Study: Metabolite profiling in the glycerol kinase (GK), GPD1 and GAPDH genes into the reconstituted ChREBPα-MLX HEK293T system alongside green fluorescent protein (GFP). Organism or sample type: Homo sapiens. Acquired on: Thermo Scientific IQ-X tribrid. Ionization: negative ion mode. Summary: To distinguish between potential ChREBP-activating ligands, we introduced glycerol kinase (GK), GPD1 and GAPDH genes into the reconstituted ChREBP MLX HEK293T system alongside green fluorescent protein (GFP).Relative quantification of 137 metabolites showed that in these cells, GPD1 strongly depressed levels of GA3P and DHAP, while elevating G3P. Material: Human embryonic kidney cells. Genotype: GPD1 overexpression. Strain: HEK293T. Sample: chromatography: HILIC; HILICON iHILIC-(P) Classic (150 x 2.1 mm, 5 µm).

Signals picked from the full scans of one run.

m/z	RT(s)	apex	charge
402.991	499	1.5e4	-
94.030	499	1.5e4	-
151.772	499	1.4e4	-
116.900	499	1.4e4	-
157.123	499	1.3e4	-
75.633	499	1.3e4	-
202.072	501	1.8e5	1
393.094	501	4.9e4	-
96.966	501	3.6e4	-
250.972	501	3.4e4	-
334.125	501	3.4e4	-
233.078	501	2.9e4	-
119.035	501	1.3e4	-
247.984	502	6.6e4	-
211.025	502	6.6e4	-
382.042	502	5.4e4	-
232.010	502	4.4e4	-
604.129	502	4.3e4	1
102.970	502	4.1e4	-
815.165	502	2.6e4	-
130.998	502	2.4e4	-
288.006	502	2.0e4	-
843.134	504	2.1e5	1
501.030	504	1.2e5	1
403.053	504	4.4e4	-
614.089	504	3.0e4	-
200.947	504	2.4e4	-
271.984	504	2.4e4	-
517.111	504	2.3e4	-
459.020	504	2.3e4	-
670.055	504	2.1e4	-
593.077	504	1.8e4	-
193.015	504	1.7e4	-
443.046	504	1.5e4	-
327.951	504	1.3e4	-
484.073	505	6.8e4	-
210.008	505	6.0e4	-
695.108	505	1.5e4	-
189.040	505	1.5e4	-
191.020	507	4.2e4	-
260.089	507	4.0e4	-
228.051	507	1.7e4	-
440.047	507	1.6e4	-
164.986	508	1.1e5	-
308.005	508	8.2e4	-
519.041	508	4.1e4	-
322.044	508	3.0e4	-
163.025	508	2.6e4	-
280.104	508	2.1e4	-
298.070	508	2.1e4	-
290.088	508	1.3e4	-
326.989	510	9.0e4	-
275.125	510	6.8e4	-
405.982	510	6.5e4	-
388.065	510	4.7e4	-
371.015	510	4.3e4	-
219.062	510	2.9e4	-
254.913	511	5.3e4	-
280.035	511	5.0e4	-
711.116	511	2.1e4	-
399.046	511	1.9e4	-
512.822	513	1.3e5	1
414.846	513	1.0e5	1
174.947	513	7.8e4	-
398.886	513	7.1e4	-
285.019	513	4.6e4	-
334.879	513	3.9e4	-
220.884	513	3.6e4	-
140.917	513	3.5e4	-
475.989	513	3.2e4	-
496.863	513	2.9e4	-
610.799	513	2.1e4	-
236.903	513	2.0e4	-
122.907	513	1.3e4	-
573.966	513	1.3e4	-
330.879	514	7.3e4	-
428.856	514	6.6e4	-
390.900	514	6.1e4	-
314.905	514	4.4e4	-
232.902	514	3.8e4	-
347.040	514	2.8e4	-
412.882	514	2.5e4	-
216.928	514	2.1e4	-
397.889	514	1.9e4	-
96.979	514	1.7e4	-
488.877	514	1.5e4	-
526.832	514	1.5e4	-
187.001	514	1.4e4	-
398.955	514	1.4e4	-
198.918	514	1.4e4	-
215.033	516	9.3e4	1
158.925	516	9.0e4	-
194.936	516	5.8e4	-
194.938	516	4.9e4	-
621.975	516	4.7e4	-
246.073	516	4.4e4	-
134.943	516	3.6e4	-
176.927	516	3.5e4	-
140.976	516	3.5e4	-
97.974	516	2.3e4	-
359.119	516	2.2e4	-
445.016	516	1.7e4	-
412.869	516	1.6e4	-
629.961	516	1.4e4	-
71.014	517	1.4e5	1
239.077	517	1.2e5	1
346.055	517	1.1e5	1
117.019	517	6.4e4	-
853.050	517	4.5e4	-
141.019	517	3.8e4	-
125.024	517	3.2e4	-
99.009	517	3.0e4	-
159.030	517	3.0e4	-
205.052	517	2.3e4	-
643.947	517	2.2e4	1
225.061	517	2.2e4	-
230.991	517	1.7e4	-
290.967	517	1.7e4	-
561.954	517	1.7e4	-
106.505	517	1.6e4	-
106.507	517	1.4e4	-
283.511	517	1.4e4	-
760.086	517	1.3e4	-
231.027	519	7.2e4	-
207.044	519	5.2e4	-
72.993	519	2.9e4	-
96.965	519	2.6e4	-
96.975	519	2.6e4	-
329.004	519	2.2e4	-
159.011	519	2.2e4	-
659.931	519	1.9e4	-
320.067	519	1.5e4	-
321.063	520	5.7e4	1
238.977	520	5.2e4	-
326.989	520	5.1e4	-
140.012	520	2.8e4	-
237.980	520	1.8e4	-
229.012	522	1.4e5	-
371.018	522	1.6e4	-
203.067	523	1.5e5	1
152.986	523	1.4e5	-
268.983	523	7.8e4	-
261.109	523	5.6e4	1
149.009	523	3.7e4	-
266.967	523	3.6e4	-
243.098	523	1.9e4	-
185.057	523	1.4e4	-
118.951	523	1.4e4	-
606.074	525	1.4e5	1
145.062	525	1.2e5	1
124.007	525	1.0e5	-
216.981	525	6.9e4	1
196.895	525	6.4e4	-
265.148	525	5.2e4	-
322.044	525	4.8e4	-
268.997	525	3.4e4	-
134.925	525	2.8e4	-
182.059	525	2.2e4	-
96.960	525	2.0e4	-
200.986	525	1.9e4	-
244.059	525	1.7e4	-
343.020	525	1.6e4	-
130.062	525	1.5e4	-
168.043	525	1.5e4	-
611.144	525	1.4e4	-
303.048	525	1.3e4	-
485.101	526	3.0e4	-
170.997	526	1.7e4	-
167.997	526	1.2e4	-
356.999	528	1.1e5	1
519.051	528	5.1e4	-
506.091	528	3.5e4	-
431.036	528	2.1e4	-
429.020	528	2.1e4	-
317.058	528	1.2e4	-
383.113	530	1.5e5	1
225.985	530	2.5e4	-
339.123	530	1.7e4	-
275.088	530	1.4e4	-
302.979	531	9.6e4	1
214.035	531	4.5e4	-
148.044	531	2.1e4	-
266.088	531	2.1e4	-
261.038	531	1.7e4	-
268.031	533	1.8e4	1
910.149	533	1.4e4	-
382.550	533	1.3e4	2
174.041	534	1.3e5	1
454.571	534	4.9e4	2
241.012	534	4.1e4	-
140.072	534	4.0e4	-
525.046	534	3.6e4	-
476.047	534	1.5e4	-
254.698	534	1.4e4	-
348.087	534	1.4e4	-
259.016	536	6.7e4	1
243.042	536	4.5e4	1
179.020	536	4.0e4	-
481.086	536	3.6e4	1
86.025	536	2.7e4	-
449.152	536	2.7e4	1
356.993	536	2.6e4	-
341.019	536	1.9e4	-
465.109	536	1.5e4	-
393.074	536	1.4e4	-
443.127	536	1.3e4	-
308.098	537	1.3e5	1
188.056	537	4.3e4	-
535.037	537	3.1e4	-
445.053	537	1.8e4	-
489.993	539	5.4e4	1
478.096	539	4.1e4	-
270.038	539	2.7e4	-
391.058	539	2.2e4	-
258.038	539	1.8e4	-
274.141	539	1.6e4	-
241.059	540	1.2e5	1
246.968	540	6.3e4	-
416.059	540	5.1e4	-
150.980	540	4.8e4	-
228.957	540	2.2e4	-
476.074	540	1.6e4	-
268.916	542	4.0e4	-
341.004	542	2.8e4	-
459.030	542	2.2e4	-
266.967	542	1.7e4	-
429.019	542	1.7e4	-
319.043	544	1.1e5	1
345.034	544	8.4e4	-
325.071	544	5.4e4	-
603.003	544	4.9e4	1
282.522	544	4.0e4	2
435.145	544	1.9e4	-
141.261	544	1.4e4	-
669.021	544	1.3e4	-
265.148	545	6.8e4	1
200.986	545	2.8e4	-
196.895	545	2.5e4	-
587.029	545	2.3e4	-
565.099	545	2.2e4	-
700.980	545	2.1e4	-
591.043	545	1.8e4	1
480.981	547	1.7e5	1
205.035	547	4.3e4	-
250.972	547	2.5e4	2
441.191	547	1.8e4	-
158.009	547	1.6e4	-
96.977	547	1.3e4	-
90.028	548	1.2e5	-
80.965	548	7.0e4	-
502.951	548	2.8e4	1
150.971	548	2.7e4	-
134.895	548	2.0e4	-
347.049	548	1.6e4	-
209.030	548	1.5e4	-
401.015	548	1.3e4	-
112.986	550	1.6e5	-
118.999	550	1.3e5	-
184.001	550	6.2e4	-
316.026	550	4.5e4	-
125.035	550	1.7e4	-
102.020	551	8.2e4	-
75.009	551	3.9e4	-
80.965	553	7.6e4	-
289.115	553	4.2e4	-
103.999	553	1.5e4	-
330.059	553	1.4e4	-
308.072	553	1.3e4	-
108.012	553	1.3e4	-
146.046	554	1.9e5	-
101.024	554	1.8e5	-
174.041	554	1.7e5	-
362.050	554	1.4e5	1
124.007	554	1.0e5	-
89.027	554	1.0e5	1
112.040	554	8.2e4	-
96.972	554	3.8e4	-
165.019	554	3.6e4	-
112.055	554	2.0e4	-
103.040	554	2.0e4	-
132.868	554	1.7e4	-
94.983	554	1.6e4	-
130.062	554	1.6e4	-
88.043	554	1.4e4	-
112.986	556	1.9e5	-
90.028	556	1.5e5	-
191.020	556	1.2e5	-
102.056	556	7.4e4	-
154.965	556	4.6e4	-
536.068	556	4.6e4	1
194.906	556	2.7e4	-
114.020	556	2.4e4	-
172.958	556	2.2e4	-
424.076	556	2.1e4	-
116.900	556	1.6e4	-
98.025	558	1.7e5	-
346.125	558	1.3e4	-
95.025	559	2.7e4	-
440.950	559	1.8e4	-
250.972	561	1.6e5	1
272.000	561	1.1e5	1
219.562	561	5.6e4	2
440.132	561	5.0e4	1
663.023	561	3.5e4	-
356.999	561	3.2e4	-
323.028	561	2.0e4	-
358.947	561	1.2e4	-
131.046	562	8.5e4	-
519.051	562	4.7e4	-
199.001	562	2.5e4	-
88.042	562	1.8e4	-
152.002	562	1.8e4	-
241.059	564	2.1e5	1
317.099	564	1.1e5	-
325.071	564	7.7e4	-
275.088	564	6.6e4	-
766.017	564	2.2e4	-
787.988	564	1.9e4	-
465.476	564	1.8e4	2
445.015	564	1.4e4	-
308.978	565	6.5e4	-
138.971	565	6.2e4	-
211.001	565	2.8e4	-
209.030	565	2.1e4	-
333.094	565	2.1e4	-
646.987	565	1.5e4	-
392.903	567	1.7e5	1
587.978	567	1.4e5	1
252.490	567	1.2e5	-
281.463	567	1.2e5	2
545.968	567	1.1e5	1
271.464	567	7.3e4	-
293.486	567	7.0e4	2
264.976	567	6.7e4	2
625.934	567	6.1e4	1
535.948	567	5.5e4	2
282.462	567	5.5e4	2
308.491	567	4.8e4	-
524.961	567	4.2e4	-
126.496	567	2.5e4	-
276.981	567	2.2e4	-
278.871	567	2.1e4	-
565.959	567	2.0e4	-
126.499	567	1.9e4	-
158.925	567	1.8e4	-
528.004	567	1.6e4	-
609.087	567	1.6e4	-
252.992	567	1.5e4	-
546.934	567	1.5e4	2
292.967	567	1.4e4	-
311.469	567	1.4e4	-
527.920	567	1.3e4	-
570.963	568	2.0e5	1
781.455	568	1.4e5	2
770.470	568	8.2e4	2
543.940	568	7.1e4	1
563.934	568	4.1e4	1
792.440	568	3.8e4	2
505.953	568	3.0e4	-
263.462	568	2.7e4	-
565.912	568	2.6e4	-
567.937	568	2.5e4	1
312.464	568	2.2e4	-
576.946	568	2.1e4	2
789.446	568	1.8e4	2
617.989	568	1.8e4	1
561.945	568	1.7e4	-
260.861	568	1.4e4	-
800.431	568	1.4e4	-
393.072	570	7.8e4	-
90.971	570	6.9e4	-
74.994	570	5.3e4	-
127.051	570	4.2e4	-
346.055	570	4.0e4	-
135.045	570	2.9e4	-
549.939	570	1.7e4	-
190.036	570	1.6e4	-
116.900	570	1.6e4	-
88.988	571	1.6e5	-
96.009	571	6.9e4	-
88.004	571	3.7e4	-
115.040	571	3.3e4	-
349.054	571	2.6e4	-
97.041	571	2.3e4	-
832.048	571	1.7e4	-
415.520	571	1.7e4	-
140.046	571	1.6e4	-
155.046	571	1.3e4	-
151.038	573	9.4e4	2
130.033	573	8.8e4	-
569.238	573	4.1e4	-
607.173	573	3.9e4	-
226.942	573	3.8e4	-
288.959	573	3.2e4	-
210.972	573	2.0e4	-
166.975	573	1.9e4	-
475.096	573	1.5e4	-
205.035	575	1.9e5	1
289.995	575	3.5e4	-
96.972	575	1.9e4	-
